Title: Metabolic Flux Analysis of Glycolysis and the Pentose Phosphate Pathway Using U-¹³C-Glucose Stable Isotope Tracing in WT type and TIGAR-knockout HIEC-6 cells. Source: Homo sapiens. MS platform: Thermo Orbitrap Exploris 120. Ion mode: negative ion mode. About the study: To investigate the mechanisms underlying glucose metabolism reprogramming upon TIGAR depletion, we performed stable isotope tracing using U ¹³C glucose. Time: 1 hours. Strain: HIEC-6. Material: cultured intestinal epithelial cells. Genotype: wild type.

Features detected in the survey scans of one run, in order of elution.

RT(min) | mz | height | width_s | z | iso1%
3.56 | 628.4267 | 4.0e5 | 2 | - | -
3.56 | 112.8972 | 3.6e5 | 4 | - | -
3.56 | 782.2842 | 3.5e5 | 2 | - | -
3.56 | 114.0561 | 2.8e5 | 12 | - | -
3.56 | 408.6265 | 2.7e5 | 3 | - | -
3.56 | 636.4162 | 2.5e5 | 2 | - | -
3.56 | 332.6969 | 1.2e6 | 3 | - | -
3.56 | 256.7671 | 1.0e6 | 3 | - | -
3.56 | 153.8686 | 9.5e5 | 4 | - | -
3.56 | 558.4889 | 4.7e5 | 3 | - | -
3.56 | 1000.0867 | 4.6e5 | 2 | - | -
3.56 | 480.5618 | 4.0e5 | 2 | - | -
3.56 | 780.2867 | 3.8e5 | 3 | - | -
3.56 | 1010.0731 | 3.1e5 | 2 | - | -
3.56 | 817.2531 | 2.9e5 | 2 | - | -
3.56 | 778.2895 | 2.6e5 | 2 | - | -
3.56 | 856.2161 | 2.5e5 | 2 | - | -
3.56 | 854.2189 | 2.4e5 | 2 | - | -
3.56 | 486.5533 | 2.1e5 | 3 | - | -
3.56 | 985.1481 | 2.1e5 | 2 | - | -
3.56 | 784.2810 | 2.0e5 | 2 | - | -
3.56 | 182.8345 | 1.8e5 | 2 | - | -
3.56 | 219.8454 | 1.8e5 | 2 | - | -
3.56 | 1042.0469 | 1.8e5 | 1 | - | -
3.56 | 478.5647 | 1.8e5 | 3 | - | -
3.56 | 114.9195 | 1.7e5 | 10 | - | -
3.57 | 336.6913 | 5.0e5 | 3 | - | -
3.57 | 168.9893 | 4.5e5 | 20 | - | -
3.57 | 210.9313 | 4.0e5 | 2 | - | -
3.57 | 560.4864 | 3.5e5 | 3 | - | -
3.57 | 634.4187 | 3.4e5 | 3 | - | -
3.57 | 816.2541 | 2.9e5 | 2 | - | -
3.57 | 114.9207 | 2.4e5 | 10 | - | -
3.57 | 820.2492 | 2.3e5 | 1 | - | -
3.57 | 983.1515 | 1.8e5 | 1 | - | -
3.57 | 164.0717 | 3.1e5 | 8 | - | -
3.57 | 114.9341 | 2.1e5 | 4 | - | -
3.57 | 186.8869 | 1.8e5 | 2 | - | -
3.58 | 211.9292 | 7.8e5 | 8 | - | -
3.58 | 130.0874 | 7.0e5 | 8 | - | -
